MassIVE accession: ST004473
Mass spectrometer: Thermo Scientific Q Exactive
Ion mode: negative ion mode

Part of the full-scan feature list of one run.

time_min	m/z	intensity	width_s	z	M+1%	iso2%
2.70	151.040	1.7e5	42	-	-	-
2.70	208.935	1.4e5	10	-	-	-
2.70	299.259	1.2e5	7	-	-	-
2.70	116.935	9.7e4	4	-	-	-
2.70	166.015	8.8e4	9	-	-	-
2.70	149.061	8.2e4	6	-	-	-
2.70	159.066	7.4e4	8	-	-	-
2.70	298.157	6.0e4	7	-	-	-
2.70	393.303	5.8e4	4	-	-	-
2.70	180.030	5.7e4	10	-	-	-
2.70	143.991	5.7e4	9	-	-	-
2.70	165.056	5.5e4	6	-	-	-
2.70	158.956	5.2e4	18	-	-	-
2.70	199.098	5.2e4	14	-	-	-
2.70	162.056	4.0e4	12	-	-	-
2.71	142.917	3.9e5	15	-	-	-
2.71	140.919	3.3e5	16	-	-	-
2.71	182.046	2.5e5	17	-	-	-
2.71	131.071	2.0e5	2	-	-	-
2.71	200.093	1.2e5	5	-	-	-
2.71	145.051	8.3e4	5	-	-	-
2.71	405.286	6.9e4	6	-	-	-
2.71	213.052	6.8e4	5	-	-	-
2.71	132.923	6.0e4	5	-	-	-
2.71	114.020	5.6e4	44	-	-	-
2.71	275.046	4.7e4	7	-	-	-
2.71	192.067	4.4e4	2	-	-	-
2.71	685.544	4.4e4	3	-	-	-
2.71	512.290	4.0e4	6	-	-	-
2.71	91.030	3.9e4	2	-	-	-
2.71	241.145	3.7e4	5	-	-	-
2.71	242.176	3.6e4	5	-	-	-
2.72	142.087	3.6e5	5	-	-	-
2.72	94.005	1.9e5	141	-	-	-
2.72	225.062	1.5e5	5	-	-	-
2.72	185.082	7.6e4	32	-	-	-
2.72	120.057	6.3e4	2	-	-	-
2.72	99.045	6.1e4	26	-	-	-
2.72	105.046	5.9e4	3	-	-	-
2.72	117.929	5.6e4	17	-	-	-
2.72	217.042	5.3e4	7	-	-	-
2.72	246.982	4.7e4	10	-	-	-
2.72	102.056	4.5e4	41	-	-	-
2.72	177.997	4.3e4	12	-	-	-
2.72	131.035	3.8e4	59	-	-	-
2.72	254.961	3.8e4	11	-	-	-
2.72	144.067	3.7e4	34	-	-	-
2.73	165.041	3.1e5	3	-	-	-
2.73	130.066	2.2e5	6	-	-	-
2.73	187.098	1.6e5	6	-	-	-
2.73	74.024	1.1e5	8	-	-	-
2.73	137.024	8.2e4	15	-	-	-
2.73	107.050	6.7e4	16	-	-	-
2.73	181.018	6.6e4	6	-	-	-
2.73	118.918	4.8e4	14	-	-	-
2.73	176.986	4.6e4	11	-	-	-
2.73	166.040	4.0e4	3	-	-	-
2.73	201.067	3.6e4	5	-	-	-
2.74	154.947	3.0e5	17	-	-	-
2.74	218.046	2.4e5	6	-	-	-
2.74	232.979	6.0e4	15	-	-	-
2.74	285.207	5.6e4	6	-	-	-
2.75	491.359	3.5e5	6	1	24	-
2.75	154.015	1.8e5	21	-	-	-
2.75	461.313	4.2e4	4	-	-	-
2.75	315.254	3.7e4	12	-	-	-
2.76	395.244	1.5e5	6	1	21	-
2.76	389.540	1.4e5	7	-	-	-
2.76	91.030	6.3e4	8	-	-	-
2.76	157.051	4.2e4	24	-	-	-
2.77	252.884	1.8e5	15	-	-	-
2.77	336.899	1.1e5	16	-	-	-
2.77	108.022	6.4e4	9	-	-	-
2.77	183.066	5.1e4	17	-	-	-
2.77	196.994	1.1e5	15	-	-	-
2.77	181.010	9.3e4	15	-	-	-
2.77	173.957	5.2e4	18	-	-	-
2.77	466.302	4.6e4	5	-	-	-
2.77	167.036	4.1e4	9	-	-	-
2.78	122.033	3.7e5	10	1	6	-
2.78	195.033	1.0e5	5	-	-	-
2.78	120.987	7.2e4	7	-	-	-
2.78	182.989	3.6e4	17	-	-	-
2.79	254.882	1.8e5	16	-	-	-
2.79	217.062	6.2e4	5	-	-	-
2.79	100.946	4.2e4	18	-	-	-
2.80	74.024	7.2e4	3	-	-	-
2.80	121.072	6.9e4	7	-	-	-
2.80	136.017	5.6e4	13	-	-	-
2.80	188.035	4.1e4	40	-	-	-
2.81	143.991	6.0e4	10	-	-	-
2.81	100.004	5.5e4	10	-	-	-
2.82	514.285	6.4e4	6	1	40	-
2.82	155.083	5.5e4	7	-	-	-
2.82	116.051	5.1e4	13	-	-	-
2.83	146.061	9.4e4	14	-	-	-
2.83	128.072	5.3e4	7	-	-	-
2.83	95.011	5.3e4	4	-	-	-
2.83	178.844	5.2e4	13	-	-	-
2.83	121.073	4.6e4	5	-	-	-
2.83	80.940	4.5e4	5	-	-	-
2.83	78.941	3.9e4	5	-	-	-
2.83	483.318	3.7e4	4	-	-	-
2.84	885.550	1.3e5	5	1	45	12
2.84	122.025	9.5e4	30	-	-	-
2.84	165.019	7.5e4	14	-	-	-
2.84	401.041	4.8e4	5	-	-	-
2.84	101.981	4.3e4	13	-	-	-
2.86	113.061	6.4e4	130	-	-	-
2.86	180.842	5.2e4	14	-	-	-
2.87	272.884	3.9e4	10	-	-	-
2.88	339.928	4.5e4	12	-	-	-
2.89	346.091	1.1e5	8	-	-	-
2.89	209.046	1.0e5	5	-	-	-
2.89	357.062	5.7e4	6	-	-	-
2.89	425.276	5.0e4	4	-	-	-
2.90	108.046	6.0e4	12	-	-	-
2.90	248.080	4.9e4	10	-	-	-
2.91	251.013	6.0e4	9	-	-	-
2.91	347.084	3.7e4	8	-	-	-
2.92	393.278	3.4e5	5	1	21	32
2.92	327.077	1.1e5	11	-	-	-
2.92	309.102	7.1e4	7	-	-	-
2.92	80.940	4.6e4	12	-	-	-
2.93	766.540	6.4e4	6	1	57	-
2.93	206.082	5.8e4	7	-	-	-
2.93	192.067	4.8e4	7	-	-	-
2.93	171.056	3.7e4	10	-	-	-
2.94	97.965	7.1e4	4	-	-	-
2.94	116.004	5.9e4	4	-	-	-
2.94	183.041	5.1e4	7	-	-	-
2.94	762.509	4.5e4	5	1	47	-
2.94	114.896	3.9e4	8	-	-	-
2.95	70.946	2.4e5	4	-	-	-
2.95	195.976	1.9e5	2	-	-	-
2.95	72.943	1.9e5	4	-	-	-
2.95	198.954	1.9e5	6	-	-	-
2.95	142.973	1.8e5	2	-	-	-
2.95	136.878	1.8e5	19	-	-	-
2.95	140.976	1.7e5	3	-	-	-
2.95	138.876	1.5e5	9	-	-	-
2.95	193.979	1.3e5	2	-	-	-
2.95	242.176	1.2e5	4	-	-	-
2.95	252.942	9.6e4	5	-	-	-
2.95	197.973	7.6e4	2	-	-	-
2.95	171.056	7.1e4	5	-	-	-
2.95	140.873	6.7e4	19	-	-	-
2.95	144.970	5.3e4	2	-	-	-
2.95	87.973	5.1e4	2	-	-	-
2.95	200.932	4.8e4	3	-	-	-
2.95	89.970	4.8e4	2	-	-	-
2.95	197.958	4.6e4	6	-	-	-
2.95	254.939	4.1e4	6	-	-	-
2.95	167.062	4.0e4	4	-	-	-
2.95	259.921	3.9e4	7	-	-	-
2.95	74.940	3.9e4	4	-	-	-
2.95	123.045	3.8e4	10	-	-	-
2.95	738.509	3.6e4	4	-	-	-
2.95	157.976	3.6e4	4	-	-	-
2.95	116.894	3.6e4	6	-	-	-
2.96	258.921	2.9e5	7	-	-	-
2.96	71.014	2.4e5	8	-	-	-
2.96	172.041	1.9e5	6	-	-	-
2.96	276.978	1.4e5	6	-	-	-
2.96	276.932	1.3e5	7	-	-	-
2.96	128.999	1.2e5	6	-	-	-
2.96	108.902	1.0e5	7	-	-	-
2.96	241.031	1.0e5	6	-	-	-
2.96	329.923	9.2e4	7	-	-	-
2.96	130.996	8.0e4	6	-	-	-
2.96	110.899	7.8e4	7	-	-	-
2.96	74.025	7.2e4	9	-	-	-
2.96	257.925	6.7e4	7	-	-	-
2.96	149.024	6.5e4	17	-	-	-
2.96	278.975	5.6e4	6	-	-	-
2.96	446.106	5.3e4	4	-	-	-
2.96	141.046	4.5e4	5	-	-	-
2.96	313.095	4.4e4	5	-	-	-
2.96	221.053	4.1e4	8	-	-	-
2.96	172.098	4.0e4	7	-	-	-
2.96	222.991	4.0e4	9	-	-	-
2.97	96.922	3.3e5	10	-	-	-
2.97	175.001	8.8e4	8	-	-	-
2.97	300.968	8.4e4	7	-	-	-
2.97	132.954	7.9e4	8	-	-	-
2.97	241.073	7.3e4	31	-	-	-
2.97	195.033	6.3e4	4	-	-	-
2.97	138.890	4.2e4	9	-	-	-
2.97	239.033	3.9e4	5	-	-	-
2.97	243.028	3.7e4	4	-	-	-
2.97	170.082	3.6e4	10	-	-	-
2.98	98.967	4.0e5	12	-	-	-
2.98	130.957	2.3e5	7	-	-	-
2.98	173.004	2.2e5	8	-	-	-
2.98	115.004	2.1e5	7	-	-	-
2.98	311.912	7.8e4	9	-	-	-
2.98	242.104	7.2e4	6	-	-	-
2.98	214.988	7.1e4	6	-	-	-
2.98	204.015	6.9e4	5	-	-	-
2.98	155.911	5.1e4	5	-	-	-
